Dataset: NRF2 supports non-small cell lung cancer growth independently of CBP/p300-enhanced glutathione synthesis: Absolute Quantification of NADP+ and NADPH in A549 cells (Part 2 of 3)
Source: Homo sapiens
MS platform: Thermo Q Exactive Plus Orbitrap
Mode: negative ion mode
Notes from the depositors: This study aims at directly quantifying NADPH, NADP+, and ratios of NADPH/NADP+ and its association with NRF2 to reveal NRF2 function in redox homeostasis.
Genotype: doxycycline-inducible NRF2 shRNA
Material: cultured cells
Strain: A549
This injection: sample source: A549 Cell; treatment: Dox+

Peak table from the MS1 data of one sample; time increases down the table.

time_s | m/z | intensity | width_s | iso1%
68 | 232.890 | 9.2e4 | 3 | -
68 | 152.946 | 8.2e4 | 5 | -
68 | 194.989 | 2.4e5 | 6 | -
68 | 129.039 | 1.1e6 | 3 | 15
68 | 160.977 | 2.8e5 | 6 | -
68 | 260.946 | 2.4e5 | 4 | -
68 | 232.998 | 2.2e5 | 5 | -
68 | 250.917 | 1.6e5 | 5 | -
68 | 234.887 | 9.7e4 | 3 | -
68 | 184.960 | 9.4e4 | 5 | -
68 | 250.861 | 9.3e4 | 3 | -
68 | 286.949 | 8.8e4 | 3 | -
68 | 164.954 | 8.0e4 | 7 | -
68 | 308.820 | 7.3e4 | 2 | -
68 | 201.802 | 6.9e4 | 3 | -
69 | 115.021 | 8.4e5 | 3 | -
69 | 136.892 | 6.6e5 | 3 | -
69 | 80.917 | 4.4e5 | 3 | -
69 | 78.919 | 4.0e5 | 3 | -
69 | 195.811 | 3.4e5 | 4 | -
69 | 199.805 | 2.5e5 | 3 | -
69 | 150.948 | 2.4e5 | 5 | -
69 | 114.025 | 2.1e5 | 3 | -
69 | 132.921 | 1.5e5 | 3 | -
69 | 292.055 | 1.3e5 | 4 | -
69 | 169.834 | 1.2e5 | 3 | -
69 | 99.926 | 1.0e5 | 6 | -
69 | 244.072 | 9.6e4 | 6 | -
69 | 187.991 | 9.4e4 | 7 | -
69 | 246.931 | 9.3e4 | 3 | -
69 | 262.943 | 8.7e4 | 5 | -
69 | 212.008 | 7.4e4 | 4 | -
69 | 224.966 | 7.3e4 | 6 | -
69 | 171.832 | 6.7e4 | 2 | -
69 | 420.661 | 6.6e4 | 3 | -
69 | 222.090 | 1.6e6 | 2 | 9
69 | 329.923 | 7.1e5 | 2 | -
69 | 293.051 | 5.3e5 | 4 | 12
69 | 155.911 | 4.0e5 | 2 | -
69 | 157.908 | 2.9e5 | 2 | -
69 | 98.025 | 2.8e5 | 3 | -
69 | 135.895 | 2.6e5 | 3 | -
69 | 148.008 | 2.5e5 | 2 | -
69 | 236.096 | 2.1e5 | 6 | -
69 | 213.005 | 1.9e5 | 3 | -
69 | 118.931 | 1.5e5 | 8 | -
69 | 132.900 | 1.4e5 | 2 | -
69 | 104.036 | 1.2e5 | 2 | -
69 | 322.077 | 1.1e5 | 2 | -
69 | 167.837 | 1.0e5 | 3 | -
69 | 249.977 | 9.8e4 | 12 | -
69 | 293.176 | 9.5e4 | 5 | -
69 | 260.925 | 9.0e4 | 1 | -
69 | 238.093 | 8.9e4 | 6 | -
69 | 478.619 | 7.8e4 | 3 | -
69 | 297.153 | 7.8e4 | 12 | -
69 | 474.625 | 7.5e4 | 4 | -
69 | 137.892 | 7.1e4 | 4 | -
69 | 238.899 | 7.0e4 | 4 | -
69 | 212.887 | 6.8e4 | 3 | -
69 | 434.637 | 6.5e4 | 3 | -
69 | 130.890 | 1.6e6 | 4 | -
69 | 128.893 | 1.4e6 | 4 | -
69 | 102.957 | 1.3e6 | 18 | -
69 | 217.083 | 1.0e6 | 10 | -
69 | 270.976 | 1.0e6 | 10 | -
69 | 174.964 | 7.5e5 | 2 | -
69 | 254.939 | 6.8e5 | 2 | -
69 | 74.025 | 5.7e5 | 3 | -
69 | 288.986 | 5.4e5 | 3 | -
69 | 160.062 | 5.4e5 | 2 | -
69 | 116.036 | 5.3e5 | 2 | -
69 | 254.080 | 4.9e5 | 3 | 12
69 | 104.954 | 4.7e5 | 18 | -
69 | 253.942 | 3.4e5 | 2 | -
69 | 128.960 | 2.5e5 | 5 | -
69 | 287.990 | 1.7e5 | 3 | -
69 | 84.046 | 1.3e5 | 2 | -
69 | 244.064 | 1.2e5 | 4 | -
69 | 173.057 | 1.2e5 | 6 | -
69 | 223.955 | 1.2e5 | 2 | -
69 | 236.902 | 1.1e5 | 3 | -
69 | 334.914 | 9.2e4 | 3 | -
69 | 418.664 | 9.1e4 | 3 | -
69 | 476.623 | 8.5e4 | 3 | -
69 | 328.757 | 7.9e4 | 3 | -
69 | 356.711 | 7.5e4 | 3 | -
69 | 289.986 | 7.0e4 | 3 | -
69 | 111.898 | 6.9e4 | 3 | -
69 | 257.819 | 6.5e4 | 4 | -
69 | 135.904 | 6.4e4 | 4 | -
70 | 268.801 | 5.9e5 | 3 | -
70 | 251.945 | 5.0e5 | 2 | -
70 | 286.772 | 4.9e5 | 4 | -
70 | 282.778 | 4.5e5 | 4 | -
70 | 300.749 | 4.3e5 | 4 | -
70 | 224.819 | 3.8e5 | 15 | -
70 | 270.798 | 3.5e5 | 4 | -
70 | 302.746 | 3.3e5 | 5 | -
70 | 266.804 | 3.3e5 | 3 | -
70 | 176.962 | 3.3e5 | 2 | -
70 | 298.752 | 3.0e5 | 4 | -
70 | 228.870 | 2.2e5 | 3 | -
70 | 173.968 | 1.8e5 | 2 | -
70 | 342.734 | 1.7e5 | 3 | -
70 | 358.708 | 1.6e5 | 3 | -
70 | 180.944 | 1.6e5 | 2 | -
70 | 316.723 | 1.5e5 | 4 | -
70 | 344.731 | 1.4e5 | 3 | -
70 | 244.788 | 1.4e5 | 14 | -
70 | 360.705 | 1.4e5 | 3 | -
70 | 237.005 | 1.3e5 | 4 | -
70 | 272.795 | 1.2e5 | 4 | -
70 | 252.109 | 1.1e5 | 4 | -
70 | 256.959 | 1.0e5 | 3 | -
70 | 340.737 | 9.1e4 | 4 | -
70 | 416.667 | 8.9e4 | 3 | -
70 | 172.994 | 8.0e4 | 3 | -
70 | 144.031 | 7.9e4 | 10 | -
70 | 109.901 | 7.8e4 | 5 | -
70 | 214.837 | 7.5e4 | 7 | -
70 | 314.726 | 7.3e4 | 6 | -
70 | 179.947 | 7.0e4 | 4 | -
70 | 376.679 | 6.9e4 | 4 | -
70 | 196.033 | 6.7e4 | 4 | -
70 | 242.847 | 6.6e4 | 3 | -
70 | 286.912 | 1.7e6 | 1 | -
70 | 209.934 | 1.2e6 | 2 | 11
70 | 284.775 | 7.5e5 | 4 | -
70 | 288.909 | 6.9e5 | 2 | -
70 | 226.817 | 5.4e5 | 15 | -
70 | 233.924 | 4.6e5 | 2 | -
70 | 234.921 | 3.6e5 | 2 | -
70 | 292.892 | 3.5e5 | 1 | -
70 | 212.840 | 3.1e5 | 10 | -
70 | 228.813 | 3.1e5 | 10 | -
70 | 242.790 | 2.5e5 | 9 | -
70 | 287.912 | 2.3e5 | 1 | -
70 | 364.889 | 1.8e5 | 1 | -
70 | 288.769 | 1.8e5 | 4 | -
70 | 268.902 | 1.1e5 | 1 | -
70 | 289.909 | 1.1e5 | 1 | -
70 | 214.914 | 1.0e5 | 2 | -
70 | 326.760 | 8.9e4 | 3 | -
70 | 492.597 | 7.3e4 | 3 | -
70 | 362.702 | 6.9e4 | 4 | -
70 | 290.906 | 6.7e4 | 1 | -
70 | 432.640 | 6.5e4 | 3 | -
70 | 240.793 | 1.7e5 | 8 | -
70 | 304.743 | 1.3e5 | 4 | -
70 | 276.761 | 1.3e5 | 14 | -
70 | 198.925 | 1.1e5 | 6 | -
70 | 318.720 | 9.9e4 | 6 | -
71 | 230.811 | 8.0e4 | 5 | -
71 | 348.953 | 6.8e4 | 2 | -
71 | 152.884 | 1.5e6 | 15 | -
71 | 154.881 | 5.4e5 | 15 | -
71 | 150.887 | 1.5e6 | 15 | -
71 | 135.030 | 8.0e5 | 3 | -
71 | 166.861 | 3.3e5 | 15 | -
71 | 170.855 | 1.3e5 | 15 | -
72 | 184.832 | 2.1e5 | 14 | -
72 | 218.802 | 1.8e5 | 13 | -
72 | 108.898 | 7.8e4 | 4 | -
72 | 269.979 | 2.6e5 | 10 | -
72 | 245.043 | 2.5e5 | 13 | -
72 | 182.835 | 1.8e5 | 13 | -
72 | 222.797 | 1.2e5 | 13 | -
72 | 271.975 | 1.1e5 | 10 | -
72 | 440.873 | 9.1e4 | 11 | -
72 | 272.972 | 8.4e4 | 9 | -
72 | 116.973 | 8.4e5 | 4 | -
72 | 258.764 | 8.5e4 | 15 | -
72 | 374.949 | 8.2e4 | 10 | -
73 | 168.858 | 3.6e5 | 15 | -
73 | 186.829 | 8.0e4 | 13 | -
73 | 298.990 | 7.3e4 | 7 | -
73 | 156.878 | 7.2e4 | 15 | -
73 | 65.015 | 1.6e6 | 2 | -
73 | 304.946 | 2.3e5 | 9 | -
73 | 220.799 | 2.1e5 | 14 | -
73 | 434.893 | 1.6e5 | 9 | -
73 | 302.928 | 1.5e5 | 10 | 24
73 | 391.964 | 1.4e5 | 7 | -
73 | 192.998 | 1.4e5 | 7 | -
73 | 211.009 | 1.1e5 | 7 | -
73 | 218.086 | 8.5e4 | 11 | -
73 | 301.932 | 8.1e4 | 9 | -
73 | 266.957 | 6.7e4 | 3 | -
74 | 226.969 | 3.8e5 | 9 | -
74 | 433.897 | 7.7e4 | 10 | -
74 | 296.972 | 7.3e4 | 5 | -
74 | 392.960 | 2.7e5 | 8 | -
74 | 380.906 | 2.3e5 | 10 | -
74 | 436.890 | 6.6e4 | 10 | -
74 | 112.896 | 1.1e6 | 12 | -
74 | 204.826 | 5.2e5 | 13 | -
74 | 140.976 | 1.8e5 | 9 | -
74 | 195.976 | 1.2e5 | 8 | -
74 | 72.943 | 1.1e5 | 10 | -
